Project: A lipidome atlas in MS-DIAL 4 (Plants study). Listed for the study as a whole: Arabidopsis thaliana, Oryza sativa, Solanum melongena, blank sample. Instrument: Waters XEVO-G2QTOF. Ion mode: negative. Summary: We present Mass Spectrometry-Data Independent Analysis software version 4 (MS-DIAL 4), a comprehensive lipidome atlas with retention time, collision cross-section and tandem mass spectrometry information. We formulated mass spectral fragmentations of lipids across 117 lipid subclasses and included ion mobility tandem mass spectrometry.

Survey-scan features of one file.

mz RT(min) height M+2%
696.466 12.64 4.1e2 -
231.932 12.64 3.9e2 -
255.823 12.64 4.6e2 -
124.050 12.64 4.2e2 -
137.037 12.65 2.7e2 -
142.880 12.65 3.8e2 -
245.950 12.65 3.5e2 -
127.051 12.65 2.9e2 -
758.456 12.66 2.5e2 -
124.054 12.66 3.3e2 -
219.841 12.66 2.8e2 -
110.035 12.67 4.7e2 -
697.475 12.67 3.2e2 -
693.435 12.67 4.2e2 -
123.056 12.67 3.4e2 -
130.991 12.67 2.7e2 -
156.897 12.69 2.9e2 -
148.053 12.69 3.6e2 -
322.712 12.69 3.1e2 -
150.069 12.70 3.7e2 -
197.806 12.70 3.0e2 -
127.054 12.70 3.1e2 -
137.009 12.70 2.8e2 -
139.011 12.70 2.5e2 -
696.477 12.71 2.5e2 -
110.040 12.71 3.3e2 -
152.048 12.72 2.6e2 -
697.480 12.73 4.6e2 -
124.047 12.73 2.9e2 -
130.989 12.73 3.5e2 -
112.996 12.73 2.8e2 -
101.933 12.73 2.6e2 -
693.450 12.74 5.6e2 -
134.036 12.74 3.8e2 -
231.933 12.75 5.5e2 -
182.837 12.75 2.4e2 -
144.882 12.75 4.2e2 -
123.056 12.76 4.6e2 -
106.041 12.76 4.0e2 -
320.722 12.76 3.0e2 -
137.008 12.76 3.7e2 -
112.984 12.76 3.3e2 -
146.919 12.77 5.1e2 -
127.051 12.77 3.1e2 -
696.474 12.78 5.2e2 -
672.467 12.78 3.6e2 -
322.719 12.78 3.4e2 -
124.053 12.78 5.0e2 -
693.449 12.78 4.4e2 -
243.951 12.78 2.7e2 -
315.836 12.78 2.5e2 -
136.051 12.79 3.2e2 -
160.892 12.79 2.8e2 -
123.055 12.80 5.3e2 -
320.715 12.80 2.8e2 -
146.966 12.81 7.0e2 -
696.461 12.81 5.6e2 -
670.452 12.81 4.1e2 -
322.714 12.81 2.6e2 -
697.478 12.81 4.4e2 -
257.818 12.81 3.0e2 -
691.436 12.82 3.6e2 -
142.886 12.82 3.3e2 -
124.052 12.82 6.2e2 -
144.925 12.83 4.6e2 -
219.845 12.83 3.6e2 -
125.035 12.83 3.0e2 -
102.934 12.83 2.6e2 -
127.050 12.83 2.8e2 -
101.933 12.84 3.1e2 -
288.754 12.84 2.8e2 -
162.842 12.84 3.3e2 -
146.920 12.84 3.0e2 -
190.887 12.84 2.8e2 -
148.051 12.85 2.9e2 -
189.863 12.86 3.5e2 -
124.056 12.86 3.5e2 -
691.425 12.87 2.5e2 -
162.891 12.87 3.7e2 -
120.055 12.87 3.1e2 -
674.486 12.87 2.6e2 -
693.460 12.88 4.7e2 -
110.040 12.88 2.9e2 -
672.473 12.88 3.5e2 -
144.922 12.89 3.3e2 -
322.717 12.89 3.1e2 -
669.449 12.90 6.0e2 -
101.934 12.90 2.6e2 -
136.050 12.91 5.2e2 -
219.846 12.91 3.7e2 -
150.067 12.91 3.0e2 -
142.883 12.92 3.7e2 -
110.036 12.92 2.5e2 -
695.470 12.93 6.5e2 -
320.718 12.93 5.0e2 -
697.477 12.93 3.6e2 -
693.451 12.93 5.5e2 -
322.715 12.93 5.2e2 -
144.919 12.93 4.2e2 -
106.043 12.93 3.6e2 -
160.840 12.93 3.6e2 -
130.042 12.93 2.5e2 -
249.976 12.94 3.3e2 -
669.455 12.95 6.2e2 -
162.842 12.95 2.8e2 -
127.053 12.96 3.9e2 -
322.886 12.97 3.2e2 -
159.977 12.98 4.3e2 -
144.924 12.98 4.8e2 -
148.053 12.98 2.4e2 -
304.912 12.99 3.8e2 -
130.967 12.99 3.2e2 -
110.043 13.00 3.5e2 -
697.472 13.00 2.5e2 -
819.528 13.01 4.3e2 -
672.469 13.01 3.7e2 -
102.934 13.01 2.8e2 -
110.038 13.01 2.5e2 -
144.878 13.02 4.0e2 -
148.052 13.02 4.0e2 -
142.884 13.02 3.2e2 -
669.454 13.03 4.0e2 -
256.954 13.04 2.8e2 -
670.460 13.04 3.0e2 -
106.040 13.05 3.3e2 -
249.977 13.05 3.0e2 -
187.859 13.05 2.7e2 -
182.834 13.05 6.4e2 -
320.716 13.05 5.2e2 -
146.963 13.05 4.4e2 -
255.823 13.06 3.2e2 -
322.709 13.06 3.0e2 -
304.911 13.08 5.2e2 -
144.879 13.08 3.5e2 -
324.710 13.09 2.6e2 -
107.023 13.09 2.5e2 -
136.053 13.09 3.0e2 -
669.438 13.10 4.7e2 -
100.935 13.10 4.6e2 -
320.718 13.11 4.6e2 -
672.473 13.11 2.6e2 -
219.844 13.11 6.7e2 -
304.914 13.12 3.1e2 -
693.453 13.12 2.8e2 -
671.473 13.13 5.0e2 -
123.057 13.13 3.6e2 -
188.971 13.13 4.3e2 -
162.840 13.14 5.0e2 -
256.959 13.14 3.0e2 -
221.844 13.15 5.5e2 -
110.038 13.15 3.3e2 -
148.049 13.16 2.9e2 -
322.714 13.16 5.2e2 -
182.839 13.16 2.6e2 -
146.939 13.18 3.5e2 -
148.052 13.18 2.7e2 -
219.845 13.18 5.8e2 -
146.966 13.18 5.7e2 -
239.901 13.18 3.1e2 -
206.974 13.18 2.8e2 -
695.474 13.18 2.7e2 -
187.863 13.19 4.8e2 -
162.838 13.20 3.9e2 -
106.042 13.21 4.0e2 -
142.888 13.21 3.3e2 -
210.948 13.21 3.3e2 -
255.822 13.21 2.6e2 -
100.933 13.22 3.6e2 -
219.847 13.22 6.6e2 -
221.841 13.22 4.1e2 -
134.035 13.23 3.1e2 -
263.890 13.23 3.0e2 -
261.892 13.24 7.0e2 -
146.938 13.24 3.6e2 -
341.051 13.24 3.0e2 -
190.929 13.25 3.3e2 -
146.963 13.25 3.7e2 -
239.901 13.26 3.7e2 -
271.920 13.26 2.9e2 -
229.874 13.27 4.3e2 -
215.873 13.27 2.7e2 -
320.717 13.27 4.0e2 -
257.823 13.27 3.7e2 -
148.052 13.28 2.8e2 -
158.978 13.28 2.4e2 -
180.924 13.29 3.5e2 -
134.865 13.29 3.6e2 -
299.000 13.29 3.1e2 -
256.954 13.30 5.2e2 -
210.949 13.30 5.5e2 -
189.861 13.30 3.9e2 -
144.882 13.30 2.8e2 -
219.848 13.31 6.6e2 -
178.977 13.31 5.1e2 -
106.039 13.31 4.0e2 -
112.998 13.31 3.6e2 -
221.846 13.32 4.6e2 -
136.052 13.32 3.9e2 -
341.049 13.32 3.6e2 -
160.842 13.32 6.2e2 -
